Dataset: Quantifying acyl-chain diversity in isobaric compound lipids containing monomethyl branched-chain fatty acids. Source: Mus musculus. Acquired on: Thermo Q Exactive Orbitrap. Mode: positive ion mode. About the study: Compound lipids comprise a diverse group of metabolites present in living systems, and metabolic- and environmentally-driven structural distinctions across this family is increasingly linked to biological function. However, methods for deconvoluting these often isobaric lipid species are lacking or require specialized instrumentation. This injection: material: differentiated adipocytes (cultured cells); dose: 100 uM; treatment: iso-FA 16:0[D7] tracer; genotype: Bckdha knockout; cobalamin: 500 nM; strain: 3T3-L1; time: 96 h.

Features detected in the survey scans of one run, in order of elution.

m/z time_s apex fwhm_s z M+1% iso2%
784.7264 1422 3.7e5 14 - - -
866.7765 1422 3.6e5 7 1 48 -
806.6657 1422 3.2e5 5 1 53 -
865.6611 1422 1.7e6 6 1 48 101
813.7664 1422 1.3e6 8 1 58 -
841.7974 1422 6.1e5 8 1 67 -
869.8308 1422 4.1e5 8 1 55 22
843.8105 1422 3.7e5 9 1 67 -
872.6162 1422 2.9e5 6 1 47 -
812.7538 1423 8.9e5 17 - - -
839.6431 1423 4.4e5 10 1 44 63
761.8070 1424 9.5e5 7 1 46 13
962.8160 1424 5.6e5 8 1 60 38
948.8005 1424 5.4e5 7 1 78 53
934.7849 1424 4.8e5 7 1 68 -
976.8314 1424 4.1e5 8 1 78 -
920.7688 1425 1.3e6 8 1 62 -
913.6672 1425 6.3e5 8 1 76 26
936.7993 1425 3.7e5 9 1 50 -
871.6775 1426 1.7e6 9 1 61 -
840.7067 1427 1.8e6 8 1 58 -
834.7532 1428 3.1e6 10 - - -
862.7844 1428 2.4e6 10 1 55 22
507.4400 1428 1.9e6 8 1 32 -
799.6211 1428 1.4e6 10 1 57 21
1544.3042 1428 3.1e5 8 1 117 56
848.7686 1428 3.2e6 10 - - -
822.7515 1428 1.4e6 10 - - -
836.7663 1428 1.2e6 10 - - -
825.6367 1428 6.5e5 9 1 43 21
481.4243 1428 3.7e5 7 1 37 -
757.6309 1429 2.7e6 10 1 54 16
795.7253 1429 6.4e5 9 - - -
864.8718 1429 6.2e5 8 1 66 -
878.7853 1429 5.8e5 6 1 36 -
533.4560 1429 4.3e5 9 - - -
801.7098 1429 3.3e5 6 - - -
726.6599 1430 3.4e6 8 1 57 12
808.8077 1430 1.9e6 9 1 45 20
884.6326 1430 1.5e6 6 1 54 96
811.7503 1430 1.5e6 17 - - -
779.7694 1430 1.4e6 7 - - -
918.7540 1430 1.3e6 10 1 69 -
854.7222 1430 1.1e6 16 1 55 -
850.8567 1430 9.7e5 8 1 60 18
836.8402 1430 8.8e5 7 1 60 28
888.7999 1430 8.5e5 10 - - -
822.8250 1430 7.4e5 7 1 74 -
773.6052 1430 4.0e5 9 - - -
778.7511 1430 3.6e5 9 - - -
885.7730 1430 3.5e5 9 - - -
794.7942 1430 3.4e5 6 1 42 -
847.6776 1431 2.8e6 10 1 58 23
823.7514 1431 2.5e6 24 - - -
898.7858 1431 5.2e5 15 - - -
912.7993 1431 5.2e5 16 1 63 -
863.6541 1431 3.8e5 9 1 60 -
944.7672 1431 3.0e5 13 - - -
505.4245 1432 3.6e5 7 - - -
858.6172 1433 3.2e6 7 1 47 103
871.7582 1433 7.1e5 8 - - -
857.7414 1433 6.9e5 9 - - -
884.7708 1433 4.6e5 7 - - -
863.5722 1433 3.8e5 6 1 42 97
835.6777 1434 4.4e5 10 1 51 -
832.6023 1434 3.6e5 8 1 54 -
805.7869 1434 3.5e5 11 - - -
902.8023 1435 7.5e5 9 - - -
834.6008 1435 5.1e5 5 1 38 -
834.8213 1435 4.2e5 10 1 52 -
824.8387 1435 3.6e5 9 - - -
862.6653 1436 4.3e5 6 - - -
832.8091 1437 1.1e6 8 1 44 -
903.7996 1437 6.9e5 8 1 69 -
953.8314 1437 3.2e5 7 - - -
938.8147 1438 7.3e5 7 1 65 -
910.7850 1438 5.1e5 6 1 63 -
815.7807 1439 2.8e6 7 1 60 -
820.6799 1439 2.5e6 8 1 59 20
502.4840 1439 1.7e6 7 1 40 -
899.7075 1439 1.6e6 6 1 45 33
1586.4235 1439 1.1e6 8 1 129 80
794.6664 1439 1.0e6 6 1 53 -
878.7841 1439 7.5e5 6 - - -
549.4884 1439 7.1e5 7 - - -
924.8008 1439 6.7e5 6 1 76 -
882.7448 1439 5.8e5 7 - - -
788.7533 1439 5.2e5 7 - - -
550.4908 1439 4.8e5 9 - - -
783.7279 1439 3.7e5 5 - - -
772.7285 1440 3.7e6 8 - - -
556.5311 1440 3.2e6 6 1 41 9
813.7657 1440 2.2e6 9 1 50 -
1560.4064 1440 1.1e6 6 1 91 56
800.6744 1440 9.3e5 20 - - -
840.7811 1440 6.4e5 8 - - -
952.8294 1440 6.0e5 6 - - -
1534.3919 1440 5.5e5 4 1 89 -
872.7493 1440 4.9e5 5 - - -
494.4279 1440 4.6e5 6 - - -
889.6698 1440 4.5e5 5 1 57 -
838.7730 1440 3.1e5 16 - - -
853.7985 1441 2.6e6 6 1 69 -
895.8451 1441 2.1e6 6 1 74 17
824.7581 1441 1.9e6 18 - - -
881.8288 1441 1.6e6 6 1 69 -
500.4685 1441 1.2e6 7 1 27 -
909.8596 1441 1.2e6 6 1 76 -
867.8142 1441 1.1e6 6 1 51 -
554.5148 1441 8.8e5 6 - - -
839.7817 1441 6.6e5 9 - - -
530.5155 1441 6.0e5 5 - - -
804.7833 1441 3.9e5 4 - - -
1605.3918 1441 8.9e5 3 1 117 66
906.7547 1441 6.5e5 3 1 77 -
746.7111 1441 4.9e5 4 - - -
474.4527 1441 3.6e5 4 - - -
750.7292 1442 4.7e5 5 - - -
880.7374 1444 1.7e6 10 1 48 -
922.7747 1444 6.2e5 23 - - -
801.6954 1445 3.6e6 7 1 63 24
859.7511 1445 2.9e6 8 - - -
204.6792 1445 1.4e6 8 - - -
311.2571 1445 1.0e6 10 - - -
204.9300 1445 6.8e5 8 - - -
664.4581 1447 5.6e5 13 - - -
878.8074 1447 2.6e6 11 - - -
793.6331 1447 2.4e6 10 - - -
775.6831 1447 1.2e6 10 - - -
237.2207 1447 6.6e5 8 - - -
371.1001 1447 5.7e5 8 - - -
219.2101 1447 4.5e5 8 - - -
1598.3517 1448 3.5e6 8 1 93 61
896.7567 1448 2.1e6 10 - - -
768.7747 1448 2.0e6 6 1 35 -
493.4242 1449 2.5e6 9 - - -
813.6369 1449 2.4e6 14 1 65 -
1572.3345 1449 2.4e6 7 1 101 80
823.7564 1449 2.3e6 10 - - -
575.5020 1449 2.0e6 7 1 48 -
1546.3188 1449 9.7e5 9 1 114 63
628.3743 1449 8.2e5 7 - - -
495.4401 1450 2.8e6 8 1 31 -
792.6086 1450 1.4e6 9 - - -
908.8392 1450 1.1e6 5 - - -
316.2111 1450 2.9e5 9 - - -
766.6186 1451 1.3e6 7 - - -
798.7436 1451 8.8e5 8 - - -
766.6325 1451 8.7e5 3 - - -
787.6217 1451 5.8e5 8 - - -
523.4713 1452 1.1e6 6 - - -
494.4278 1452 7.7e5 8 - - -
899.7083 1452 7.5e5 8 - - -
880.7953 1452 5.3e5 5 - - -
794.7895 1453 3.4e6 9 1 55 15
914.8159 1453 2.8e6 10 1 65 -
928.8296 1453 1.8e6 14 - - -
873.6928 1453 1.7e6 8 1 45 -
573.4867 1453 1.4e6 9 1 52 -
810.7528 1453 1.3e6 9 1 61 -
467.4087 1453 9.0e5 7 1 22 -
790.6920 1453 8.9e5 3 1 53 -
778.6902 1453 8.0e5 4 - - -
821.8115 1453 4.2e5 4 - - -
634.4521 1453 4.1e5 21 - - -
788.6247 1453 4.1e5 6 - - -
827.7098 1453 4.1e5 9 - - -
900.7993 1454 2.6e6 10 - - -
929.8322 1454 1.8e6 10 1 52 -
971.8763 1454 7.0e5 6 - - -
745.6299 1454 6.1e5 7 - - -
797.7383 1454 5.8e5 5 - - -
957.8603 1454 5.6e5 6 1 51 -
261.1479 1454 4.7e5 34 - - -
922.7267 1454 4.6e5 7 1 77 -
577.5179 1454 4.5e5 11 - - -
847.6806 1454 3.6e5 5 - - -
817.7107 1454 3.1e5 11 - - -
906.7528 1455 3.7e6 8 1 68 -
881.7414 1455 7.3e5 4 - - -
943.8457 1455 4.3e5 6 1 52 -
1650.3821 1455 2.9e5 7 - - -
534.4520 1456 3.8e5 18 - - -
465.3761 1457 1.5e6 25 - - -
886.7863 1457 1.5e6 10 1 61 -
865.6661 1457 1.1e6 9 1 56 -
542.5150 1457 6.3e5 6 - - -
944.7676 1457 5.9e5 6 1 68 -
1568.3807 1457 3.5e5 8 1 85 -
857.8280 1458 3.5e6 7 1 59 21
479.3918 1458 2.8e6 25 1 20 -
843.8126 1458 2.6e6 7 1 41 25
871.8435 1458 2.0e6 8 1 49 21
786.7441 1458 1.9e6 7 - - -
883.8434 1458 1.1e6 13 - - -
812.7585 1458 9.0e5 9 - - -
897.8603 1458 7.6e5 9 - - -
808.6808 1458 6.9e5 5 1 39 -
796.7328 1458 4.2e5 6 - - -
788.8307 1458 3.8e5 6 - - -
